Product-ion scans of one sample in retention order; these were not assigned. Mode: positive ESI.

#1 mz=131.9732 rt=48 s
80.9889 289
86.0985 999
87.0970 411
121.9431 274

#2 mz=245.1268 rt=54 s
154.0736 999
203.0249 553
215.9714 321
219.1360 785

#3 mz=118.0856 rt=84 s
96.9937 287
118.0860 999

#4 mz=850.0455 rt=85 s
226.0141 30
227.9276 80
245.9210 41
246.9279 37
248.9182 99
255.9810 34
280.0921 33
299.9313 88
317.9305 42
337.9331 39
341.9153 33
359.9460 37
405.0285 39
411.9465 41
468.7274 31
543.9517 40
564.9583 39
583.9771 33
655.9581 40
655.9973 30
675.9866 138
807.5107 32
807.8188 38
807.8604 74
807.9938 999
809.0081 191
810.0161 47
850.0513 415

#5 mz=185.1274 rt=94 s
98.9935 103
109.9117 58
111.1018 61
162.0059 180
181.9437 126
185.1249 999

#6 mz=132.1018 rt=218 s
86.0949 302
87.1017 225
132.1046 999

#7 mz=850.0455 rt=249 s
171.1084 48
198.9689 48
246.9353 57
248.9240 47
256.9491 51
268.9156 46
299.9174 125
389.9785 51
391.9635 47
412.9489 45
420.0017 62
431.9582 47
485.7291 45
495.0921 48
540.9059 47
543.9182 68
563.9644 80
655.9123 77
655.9933 66
675.9987 403
693.9597 49
695.9969 100
807.8546 77
807.9995 999
808.6123 70
809.0222 274
809.9969 60
850.0421 528

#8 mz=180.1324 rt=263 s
131.0574 207
147.0005 923
152.0207 961
163.0927 999

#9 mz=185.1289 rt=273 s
125.0943 219
140.1035 159
143.0567 247
180.9758 155
185.1275 999

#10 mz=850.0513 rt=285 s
215.9720 45
227.9277 66
228.9076 44
233.1143 73
247.8843 45
247.9326 59
248.9204 56
284.9431 54
319.9349 45
337.9452 44
342.9069 61
358.9367 59
451.9533 90
453.9315 44
471.9507 45
482.9869 52
552.0110 51
561.9767 45
563.9777 82
583.9816 45
675.9894 156
677.9625 72
695.9767 57
807.6963 65
807.8557 81
807.9998 999
808.9999 153
850.0497 482

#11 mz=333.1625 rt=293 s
95.8864 57
139.0365 121
237.0175 109
297.8221 48
333.1594 999

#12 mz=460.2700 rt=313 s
91.0436 168
107.0829 91
119.0868 630
120.0847 128
134.9816 70
135.0597 96
135.0777 161
227.0092 131
281.1394 422
282.0739 149
295.1909 30
297.6979 42
381.7460 42
415.2074 558
416.2140 527
417.1992 61
418.0468 49
460.2665 999

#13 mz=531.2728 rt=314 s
91.0555 56
111.0495 25
119.0853 999
120.0884 90
129.0545 31
133.0625 59
135.0788 37
235.1494 34
244.1150 21
263.1217 138
264.1316 40
277.1115 25
307.1169 66
397.2052 72
398.2099 20
411.1784 84
415.2002 28
531.2706 187

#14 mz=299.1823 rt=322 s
186.1538 77
197.1225 58
200.1659 122
239.2220 91
253.1725 66
257.2518 85
279.2281 102
281.2506 69
299.1793 999

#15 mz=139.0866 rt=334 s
82.6747 201
120.0452 547
121.0416 136
132.3113 78
139.0843 999

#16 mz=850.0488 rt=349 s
161.0363 46
212.9167 46
222.9589 35
225.9349 47
228.8986 47
230.9225 34
231.9166 32
232.9200 47
236.9634 47
247.9051 41
297.9684 48
324.9163 47
329.9774 32
340.9261 38
426.9393 32
445.3623 35
451.9560 46
543.9732 89
655.9798 99
669.5071 33
675.9531 87
675.9937 79
677.9826 33
807.9283 142
807.9925 999
808.9946 83
810.0037 93
850.0513 266

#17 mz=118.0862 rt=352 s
118.0585 118
118.0864 999

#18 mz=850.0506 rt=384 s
175.9878 51
236.9630 45
247.9272 38
248.9110 60
259.9405 54
267.0993 45
299.9220 52
315.9134 60
319.8630 39
319.9360 109
348.9623 69
359.9494 110
360.9468 67
384.0931 42
400.0825 43
431.9385 101
436.9390 43
444.9304 69
451.9567 41
496.6052 48
541.9650 68
675.9318 39
675.9862 198
808.0041 999
808.9018 62
809.0138 228
810.0108 96
850.0471 402

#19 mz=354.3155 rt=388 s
118.0739 231
142.9498 452
179.0970 349
230.8304 113
237.1459 155
237.2515 85
252.9073 104
253.0586 245
277.2900 146
307.0690 155
307.0906 170
309.0605 231
314.3028 226
316.9827 231
317.2123 236
325.0547 85
330.3153 250
331.3085 999
332.3091 302
335.0923 254
354.3195 622

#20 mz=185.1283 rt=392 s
115.9613 200
156.5854 90
185.1265 999

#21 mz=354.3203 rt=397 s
130.9174 69
164.9281 176
190.1336 96
190.9971 69
204.1706 203
305.1221 191
307.0730 184
312.1317 165
325.0280 161
331.3030 486
332.2617 199
332.2835 230
332.3129 302
333.3080 199
334.2815 199
349.3171 145
354.3185 999

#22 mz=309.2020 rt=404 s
188.2164 62
223.1216 152
243.0198 180
255.0208 197
291.2349 83
294.3550 66
298.1968 118
309.1993 999

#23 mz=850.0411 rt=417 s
234.9496 121
246.9178 132
248.8882 104
299.9195 104
319.8174 84
322.9578 93
327.8724 123
372.1838 89
428.0067 93
432.9482 84
454.6966 91
471.9538 158
509.2562 99
532.2606 123
543.9117 106
563.9645 91
574.9913 87
599.2028 104
665.9749 130
675.9916 136
676.9924 99
678.9683 115
695.9642 104
798.6526 112
807.9891 999
808.9356 117
809.0175 151
850.0496 726

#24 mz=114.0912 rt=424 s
97.0646 281
114.0916 999

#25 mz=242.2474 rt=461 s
112.1073 189
127.1499 148
140.1682 57
169.2093 57
225.1266 189
242.2443 999

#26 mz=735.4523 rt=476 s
95.0845 25
115.0823 21
220.1560 32
381.1457 29
381.2042 35
381.2953 999
382.2963 38
565.4710 31
565.5209 97
566.5132 27
735.4432 747

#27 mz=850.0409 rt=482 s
175.9906 107
192.9664 102
245.9352 110
288.9157 88
319.9340 150
328.9658 102
344.9248 122
359.9652 165
391.0228 102
391.9298 114
409.9503 88
431.9479 117
445.1179 91
452.9611 153
543.9620 179
563.9979 93
583.9765 136
655.9745 91
675.9689 296
695.8953 114
750.5060 217
807.9999 999
808.8652 100
809.0109 231
810.0085 91
846.5773 102
847.2285 126
847.5969 141

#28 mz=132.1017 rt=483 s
86.0925 269
132.0997 999

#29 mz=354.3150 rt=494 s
99.0621 195
111.0410 347
129.0493 203
131.0768 176
148.0714 215
165.0886 199
184.1149 191
255.0760 156
295.2781 152
313.2946 129
314.3036 277
329.3152 164
331.2984 972
332.2718 265
332.3095 191
332.4064 55
333.3107 121
334.7753 47
349.2551 199
349.3089 359
352.1341 140
354.3167 999

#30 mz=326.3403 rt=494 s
123.1131 85
140.9611 73
183.2036 116
187.0996 37
249.2908 37
256.2502 96
257.2573 112
267.2657 596
268.2711 104
285.2788 883
286.1662 114
286.2539 85
286.2881 98
287.2764 104
288.2744 100
293.1529 171
298.1697 77
303.2791 90
307.1570 65
326.3362 999

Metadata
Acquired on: maXis
Study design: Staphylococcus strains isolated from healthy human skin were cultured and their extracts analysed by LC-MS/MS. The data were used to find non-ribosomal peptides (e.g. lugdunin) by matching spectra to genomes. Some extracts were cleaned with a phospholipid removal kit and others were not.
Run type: blank
Dataset: Staphylococcus healthy skin isolates
